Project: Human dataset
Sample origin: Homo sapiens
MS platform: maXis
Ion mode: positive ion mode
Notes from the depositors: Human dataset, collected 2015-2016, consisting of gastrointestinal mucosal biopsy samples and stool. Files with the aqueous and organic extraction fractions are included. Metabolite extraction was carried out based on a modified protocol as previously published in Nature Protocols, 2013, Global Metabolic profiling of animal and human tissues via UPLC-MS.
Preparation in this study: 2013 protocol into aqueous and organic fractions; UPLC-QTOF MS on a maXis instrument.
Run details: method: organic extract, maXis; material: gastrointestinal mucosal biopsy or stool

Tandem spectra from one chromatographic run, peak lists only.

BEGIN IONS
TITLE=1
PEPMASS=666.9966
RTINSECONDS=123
255.951 81
339.221 75
345.799 81
378.341 100
402.066 85
434.945 75
458.976 78
461.436 74
477.982 95
502.023 75
540.001 93
558.044 89
566.921 75
602.025 155
622.024 999
622.128 89
623.034 240
649.008 96
END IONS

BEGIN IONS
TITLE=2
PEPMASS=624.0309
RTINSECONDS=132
289.942 12
331.953 18
351.958 16
393.969 36
413.976 25
415.971 21
455.986 28
457.984 11
475.993 29
477.987 50
540.005 122
541.009 20
558.015 37
622.029 999
624.032 27
END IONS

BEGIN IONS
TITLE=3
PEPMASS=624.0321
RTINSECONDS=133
289.942 14
331.953 20
351.961 12
393.970 33
413.976 23
415.971 24
455.986 28
457.982 11
475.993 30
477.988 53
540.005 130
541.006 18
558.016 54
622.029 999
624.032 25
END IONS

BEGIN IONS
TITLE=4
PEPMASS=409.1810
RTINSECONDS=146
134.960 128
157.060 95
181.998 93
189.061 82
194.883 89
200.923 84
239.126 131
249.035 84
285.987 86
295.152 117
317.349 89
321.121 97
323.841 92
339.231 90
341.233 123
365.207 84
407.168 141
409.181 999
END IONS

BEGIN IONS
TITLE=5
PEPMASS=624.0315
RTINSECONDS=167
289.942 13
290.926 10
331.954 20
351.959 14
393.970 32
413.976 22
415.971 20
455.985 34
457.983 11
475.993 29
477.988 52
540.004 116
541.007 14
558.014 53
622.028 999
624.031 23
END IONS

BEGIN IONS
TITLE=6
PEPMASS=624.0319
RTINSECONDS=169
269.936 11
289.943 10
331.953 17
351.960 13
393.968 30
413.976 21
415.970 25
455.985 29
457.982 12
475.992 32
477.987 62
540.004 118
541.006 18
558.014 40
622.028 999
624.032 26
END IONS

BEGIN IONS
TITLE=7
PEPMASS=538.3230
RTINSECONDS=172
102.066 575
124.079 275
133.085 999
138.069 140
144.082 169
146.092 134
155.101 228
157.100 127
177.112 804
208.135 143
233.065 138
239.066 136
239.149 143
246.067 127
249.063 134
251.127 182
293.137 145
297.047 149
END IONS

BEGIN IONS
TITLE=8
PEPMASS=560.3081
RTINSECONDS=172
102.068 182
111.073 83
133.024 50
133.086 574
134.090 94
144.074 114
155.097 111
168.106 104
177.111 275
178.109 50
199.146 43
348.703 44
349.182 61
471.012 45
557.298 104
557.792 102
558.297 60
560.307 999
END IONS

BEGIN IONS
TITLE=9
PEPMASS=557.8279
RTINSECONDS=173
102.067 268
122.892 113
124.080 123
124.105 158
133.085 999
146.094 177
155.099 194
177.111 172
195.069 172
197.079 119
198.068 116
221.944 123
255.121 147
261.149 124
281.097 116
293.155 132
341.205 121
441.269 115
END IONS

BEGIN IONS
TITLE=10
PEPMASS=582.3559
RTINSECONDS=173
102.069 470
124.082 362
133.087 999
134.088 100
144.078 164
146.095 225
155.099 277
166.087 95
175.098 119
177.114 425
184.078 115
193.902 99
245.082 116
246.072 105
281.139 118
311.154 111
558.043 124
579.819 111
END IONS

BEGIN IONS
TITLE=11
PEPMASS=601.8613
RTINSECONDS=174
102.067 274
124.081 473
133.087 999
134.090 126
144.077 231
146.098 213
148.035 116
155.099 309
159.099 127
166.093 437
175.096 105
177.114 562
223.152 161
233.069 130
251.119 136
265.168 126
375.203 109
419.225 140
END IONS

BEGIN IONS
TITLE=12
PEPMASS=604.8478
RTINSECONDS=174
89.056 151
102.068 383
111.075 271
124.082 352
133.087 999
134.091 137
146.095 184
155.100 294
177.115 257
204.096 120
221.137 188
239.055 134
281.978 100
326.170 100
327.176 141
577.670 100
600.795 100
604.839 756
END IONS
